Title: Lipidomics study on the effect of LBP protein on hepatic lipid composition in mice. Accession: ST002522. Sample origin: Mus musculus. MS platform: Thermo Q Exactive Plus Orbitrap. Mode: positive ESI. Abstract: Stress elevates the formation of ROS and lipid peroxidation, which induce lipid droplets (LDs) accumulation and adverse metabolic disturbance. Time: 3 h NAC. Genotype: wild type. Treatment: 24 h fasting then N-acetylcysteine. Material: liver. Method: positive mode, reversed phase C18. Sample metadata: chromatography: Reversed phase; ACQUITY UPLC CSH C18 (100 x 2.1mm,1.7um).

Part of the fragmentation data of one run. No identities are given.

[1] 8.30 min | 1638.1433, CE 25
         M/Z       I(rel)
=========================
     86.0969            4
    184.0730          100
    806.5684           12
    832.5837           11

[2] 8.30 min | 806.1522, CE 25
         M/Z       I(rel)
=========================
     86.0968            5
    184.0730          100

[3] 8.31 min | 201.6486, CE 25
         M/Z       I(rel)
=========================
     78.1167           91
     95.3461           99
    113.1585          100
    155.9007           89
    159.8839           89

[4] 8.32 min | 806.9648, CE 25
         M/Z       I(rel)
=========================
     86.0968            5
    184.0730          100

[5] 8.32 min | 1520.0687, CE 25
         M/Z       I(rel)
=========================
     86.0968            3
    184.0730          100
    806.5681           26

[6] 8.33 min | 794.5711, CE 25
         M/Z       I(rel)
=========================
     86.0968            4
    184.0730          100
    794.5684            4

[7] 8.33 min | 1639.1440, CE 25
         M/Z       I(rel)
=========================
     86.0968            5
    184.0729          100
    185.0760            6
    806.5687            6
    807.5715            6
    832.5843            6
    833.5873            6

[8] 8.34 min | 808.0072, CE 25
         M/Z       I(rel)
=========================
     86.0968            5
    184.0730          100
    185.0765           13

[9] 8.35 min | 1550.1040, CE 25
         M/Z       I(rel)
=========================
     86.0968            4
    184.0730          100
    185.0764            5
    744.5530            9
    806.5683           10

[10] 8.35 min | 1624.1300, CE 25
         M/Z       I(rel)
=========================
     86.0969           23
    184.0730          100
    198.0888           18
    478.3289           13
    550.3282           25
    645.4843           17
    769.4781           11
    806.5687           12
    828.5484           19
    829.5538           13

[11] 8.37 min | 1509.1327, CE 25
         M/Z       I(rel)
=========================
     86.0969            3
    184.0729          100
    703.5742            5
    806.5685            9

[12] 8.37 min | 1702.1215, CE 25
         M/Z       I(rel)
=========================
     86.0969            4
    184.0730          100
    806.5681           29

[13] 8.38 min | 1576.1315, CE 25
         M/Z       I(rel)
=========================
     86.0969            4
    184.0730          100
    770.5688           10
    806.5687           10
   1576.1282            4

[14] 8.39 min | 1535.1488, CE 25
         M/Z       I(rel)
=========================
     86.0968            4
    184.0729          100
    703.5743            5
    832.5842            9

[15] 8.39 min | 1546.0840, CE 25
         M/Z       I(rel)
=========================
     86.0968            4
    184.0731          100
    806.5684           23

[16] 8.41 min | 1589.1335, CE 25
         M/Z       I(rel)
=========================
     86.0969            5
    184.0731          100
    185.0764            6
    782.5687            4
    783.5721            4
    806.5687            4
    807.5721            4
   1589.1350            4

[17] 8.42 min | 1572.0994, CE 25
         M/Z       I(rel)
=========================
     86.0969            5
    184.0731          100
    832.5840           16

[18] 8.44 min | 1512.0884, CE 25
         M/Z       I(rel)
=========================
     86.0968            4
    184.0729          100
    185.0761            3
    706.5373            9
    806.5681           10
   1512.1034            4

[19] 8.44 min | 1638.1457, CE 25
         M/Z       I(rel)
=========================
     86.0968            5
    184.0729          100
    185.0761            6
    806.5684            7
    807.5712            7
    832.5840            7
    833.5870            7

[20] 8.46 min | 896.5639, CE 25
         M/Z       I(rel)
=========================
     81.0703            4
     91.0545            4
     95.0859            5
    109.1015            3
    131.0854            3
    158.0809            5
    176.0916            4
    220.0366            9
    313.2731            3
    623.5024          100

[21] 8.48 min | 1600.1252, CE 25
         M/Z       I(rel)
=========================
     86.0968            4
    184.0730          100
    185.0764            7
    794.5734            4
    806.5688            7
    807.5712            6
    808.5751            4

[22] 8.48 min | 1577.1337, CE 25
         M/Z       I(rel)
=========================
     86.0969            4
    184.0730          100
    185.0763            6
    770.5685            5
    771.5715            5
    806.5690            5
    807.5702            5
   1577.1318            4

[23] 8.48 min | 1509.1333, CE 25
         M/Z       I(rel)
=========================
     86.0968            3
    184.0729          100
    703.5743            5
    806.5682            9

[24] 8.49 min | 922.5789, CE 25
         M/Z       I(rel)
=========================
     81.0704            4
     91.0546            4
     93.0703            4
     95.0859            5
    121.1013            3
    158.0809            6
    176.0916            4
    220.0366           10
    339.2888            4
    649.5181          100

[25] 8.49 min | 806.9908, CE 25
         M/Z       I(rel)
=========================
     86.0968            5
    184.0730          100

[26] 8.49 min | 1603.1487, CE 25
         M/Z       I(rel)
=========================
     86.0969            5
    184.0730          100
    185.0765            9
    770.5742            4
    771.5730            3
    832.5863            4
    833.5876            4
   1603.1493            4

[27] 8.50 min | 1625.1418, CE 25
         M/Z       I(rel)
=========================
     86.0968            4
    184.0730          100
    185.0764            6
    832.5840           10
    833.5873           10

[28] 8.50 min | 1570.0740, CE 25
         M/Z       I(rel)
=========================
     86.0968            4
    184.0730          100
    806.5677           20

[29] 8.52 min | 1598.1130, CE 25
         M/Z       I(rel)
=========================
     86.0968            4
    184.0728          100
    185.0761            6
    806.5676           10
    807.5707           11

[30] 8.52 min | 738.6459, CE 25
         M/Z       I(rel)
=========================
     86.0968            4
    184.0729          100
